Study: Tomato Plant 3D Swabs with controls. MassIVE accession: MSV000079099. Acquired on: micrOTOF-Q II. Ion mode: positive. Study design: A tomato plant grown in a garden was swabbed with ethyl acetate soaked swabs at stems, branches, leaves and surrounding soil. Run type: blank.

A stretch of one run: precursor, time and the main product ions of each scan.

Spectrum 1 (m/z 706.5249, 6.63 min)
150.179 100
260.226 13
306.238 17
318.313 10
344.302 12
362.320 22
363.322 11
380.332 9
382.339 12
418.411 13
436.420 11
482.433 14
548.597 13
550.593 9
594.596 39
595.612 15
703.771 15
704.782 14

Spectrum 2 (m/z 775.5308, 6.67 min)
150.180 14
267.179 58
285.201 23
335.337 16
493.452 14
533.454 12
551.471 28
589.542 17
605.611 23
607.558 25
663.634 100
664.641 29
665.647 26
717.772 40
718.779 18
719.722 13
771.846 15
773.837 13

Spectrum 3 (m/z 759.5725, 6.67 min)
150.178 13
209.154 10
301.225 9
319.238 13
403.394 16
423.342 26
431.400 16
432.392 13
433.395 9
515.556 11
535.500 45
536.515 16
645.676 23
647.672 100
648.670 48
649.669 23
756.800 17
757.827 68

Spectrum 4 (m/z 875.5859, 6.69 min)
259.186 47
277.203 28
287.192 17
305.209 68
323.226 86
362.286 15
588.555 26
591.516 20
643.640 20
700.718 32
701.719 20
703.681 35
812.880 43
813.884 30
815.847 58
816.846 38
872.926 100
873.930 59

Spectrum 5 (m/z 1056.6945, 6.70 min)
334.292 29
352.315 65
362.301 25
370.327 42
380.320 49
398.334 66
426.341 27
444.354 81
445.358 33
652.606 28
764.772 33
824.811 28
884.848 26
936.973 42
937.993 30
997.016 100
998.031 87
999.034 28

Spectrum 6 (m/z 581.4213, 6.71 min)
313.289 75
341.339 29
471.467 77
527.550 24
577.626 54
578.651 58
578.858 100
579.669 49
579.860 44

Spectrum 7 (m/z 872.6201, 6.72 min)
259.185 47
277.205 29
287.194 29
288.256 25
305.210 68
323.226 100
362.285 28
588.556 45
643.644 28
700.718 47
701.718 29
703.686 37
755.802 26
812.881 64
813.890 32
815.845 94
816.854 26
870.912 44

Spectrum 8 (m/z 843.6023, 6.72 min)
150.183 28
277.254 22
295.273 25
323.274 32
324.280 20
407.429 34
458.423 18
541.582 35
559.529 32
585.523 22
671.693 42
731.719 20
761.869 30
775.794 32
783.852 100
784.149 18
784.863 77
841.948 79

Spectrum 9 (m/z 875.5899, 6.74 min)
259.189 58
277.202 40
287.191 46
305.210 64
323.225 100
324.229 23
531.475 26
588.555 21
643.643 37
700.718 37
703.682 37
755.805 22
812.884 37
813.887 24
815.848 87
816.852 42
872.926 95
873.929 65

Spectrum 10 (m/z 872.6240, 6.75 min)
259.189 57
277.205 44
287.194 27
305.209 60
323.226 100
362.285 20
531.478 24
588.555 16
643.642 37
700.722 47
701.720 20
703.683 35
755.802 32
812.882 48
813.883 24
815.846 83
816.848 23
870.911 21

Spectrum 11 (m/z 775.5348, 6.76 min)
150.186 18
221.161 28
247.149 22
249.159 38
265.167 27
267.179 48
285.191 22
335.341 21
491.430 26
493.445 35
551.476 45
663.633 100
664.640 31
665.645 25
715.760 18
717.780 28
772.849 18
773.851 61

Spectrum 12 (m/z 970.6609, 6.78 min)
298.282 21
308.273 46
326.288 52
336.277 26
344.303 31
354.292 69
372.307 36
400.318 54
418.332 87
514.417 32
626.581 55
627.590 23
738.747 63
739.750 28
798.790 37
850.911 34
910.949 100
911.958 65

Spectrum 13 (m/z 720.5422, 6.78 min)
260.218 12
278.238 45
279.240 15
324.259 51
338.275 13
346.389 11
384.295 11
390.399 19
436.421 29
452.459 12
454.433 25
496.464 59
497.464 20
548.587 17
608.626 100
609.633 45
717.801 22
718.820 9

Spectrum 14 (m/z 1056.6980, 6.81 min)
352.314 38
370.327 40
375.328 28
380.313 36
381.316 27
398.331 76
399.323 30
408.325 44
426.336 47
444.355 62
462.367 26
777.808 27
824.816 51
937.996 35
997.028 50
998.051 100
999.041 55
1000.069 39

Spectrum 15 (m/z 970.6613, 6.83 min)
308.271 46
326.288 55
336.277 38
354.292 46
372.310 46
400.318 58
418.332 80
419.333 23
626.584 51
627.586 21
738.748 58
739.753 30
798.792 54
799.795 22
850.912 42
910.955 100
911.962 77
912.971 22

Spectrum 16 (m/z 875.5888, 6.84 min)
259.189 44
277.204 40
287.193 20
305.210 37
323.225 78
324.229 20
362.288 17
588.556 26
643.640 24
700.718 29
701.726 19
703.679 29
812.888 41
813.887 19
815.850 49
816.850 23
872.927 100
873.930 73

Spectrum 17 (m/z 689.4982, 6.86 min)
345.356 4
353.241 9
361.332 4
378.381 4
403.387 19
404.388 6
409.321 4
447.389 4
465.407 42
466.412 9
521.487 5
577.568 100
578.578 41
579.582 18
580.581 4
633.646 6
686.773 6
687.757 9

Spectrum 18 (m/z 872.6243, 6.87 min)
259.188 47
277.202 27
287.188 30
305.206 46
316.266 20
323.226 100
362.286 53
588.547 41
643.635 24
700.712 52
701.709 25
703.672 20
734.874 27
760.753 24
812.880 55
813.883 35
815.843 57
870.908 50

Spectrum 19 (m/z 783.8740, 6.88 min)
279.179 51
280.208 23
297.202 51
353.283 100
392.329 15
502.500 16
669.612 17
672.674 40
674.694 69
675.698 32
677.659 37
702.575 15
729.771 45
750.427 18
780.569 17
781.426 22
781.875 51
782.363 19

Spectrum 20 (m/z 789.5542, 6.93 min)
207.176 17
261.170 15
279.186 100
297.204 38
393.289 14
505.453 55
506.458 16
565.495 15
617.618 74
618.620 33
674.700 20
677.662 51
678.666 27
729.783 97
730.786 53
731.787 14
786.860 46
787.867 31

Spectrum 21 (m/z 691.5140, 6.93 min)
150.177 4
353.252 4
377.359 7
403.385 4
449.408 5
465.410 25
466.415 10
467.424 26
468.430 9
577.572 43
578.577 17
579.586 79
580.596 33
581.594 5
635.676 4
667.687 4
668.013 5
689.739 100

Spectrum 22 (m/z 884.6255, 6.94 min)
150.179 22
282.253 22
284.268 44
300.267 26
302.277 39
328.269 28
356.280 15
374.292 57
375.296 20
392.305 20
488.396 34
600.563 63
601.562 28
712.722 100
713.727 48
772.769 41
824.894 99
825.894 66

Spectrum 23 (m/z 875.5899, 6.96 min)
245.170 22
259.189 55
277.208 18
287.194 33
288.193 8
305.210 56
306.218 17
323.228 100
324.231 17
379.310 8
531.486 12
591.524 9
703.686 17
815.851 38
816.858 29
817.859 11
872.932 19
873.953 18

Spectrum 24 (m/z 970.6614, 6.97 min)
308.275 31
310.277 26
326.288 45
331.277 30
336.279 27
344.308 27
354.295 72
372.313 44
382.298 27
418.330 48
626.585 38
627.589 26
738.747 23
798.784 27
850.916 30
910.959 59
911.972 100
912.973 27

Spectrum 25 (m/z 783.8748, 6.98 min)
207.172 13
261.167 13
279.186 100
297.206 60
298.212 23
336.266 13
353.287 32
409.377 17
617.629 18
672.685 32
674.696 48
675.697 13
677.664 24
729.788 51
730.785 19
779.731 12
781.856 38
782.309 13

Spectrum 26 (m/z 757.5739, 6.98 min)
358.363 18
376.378 23
401.363 26
404.403 27
431.401 88
432.393 43
515.565 81
516.564 53
517.542 18
533.500 18
544.558 22
645.668 100
646.673 32
647.675 30
689.732 21
691.753 42
713.643 31
754.864 18

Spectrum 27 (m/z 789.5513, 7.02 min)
207.176 11
233.164 17
251.182 13
261.171 20
279.186 100
280.191 16
297.203 43
505.454 29
617.619 49
618.625 21
674.699 14
677.662 34
678.668 14
729.785 76
730.787 40
731.791 12
786.864 36
787.866 20

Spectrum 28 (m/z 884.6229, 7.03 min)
254.245 16
282.247 23
284.269 19
300.269 23
302.283 15
328.272 24
374.294 64
375.295 16
488.400 30
600.563 85
601.562 35
629.626 19
712.727 99
713.733 45
772.765 34
773.782 16
824.891 100
825.898 60

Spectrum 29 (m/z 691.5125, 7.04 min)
353.246 8
403.388 3
409.329 3
447.395 3
459.466 3
465.409 26
466.411 6
467.423 5
521.485 2
577.574 56
578.579 24
579.590 21
580.592 5
667.699 5
668.031 3
668.361 3
689.741 100

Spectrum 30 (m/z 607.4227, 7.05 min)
594.615 30
605.672 100
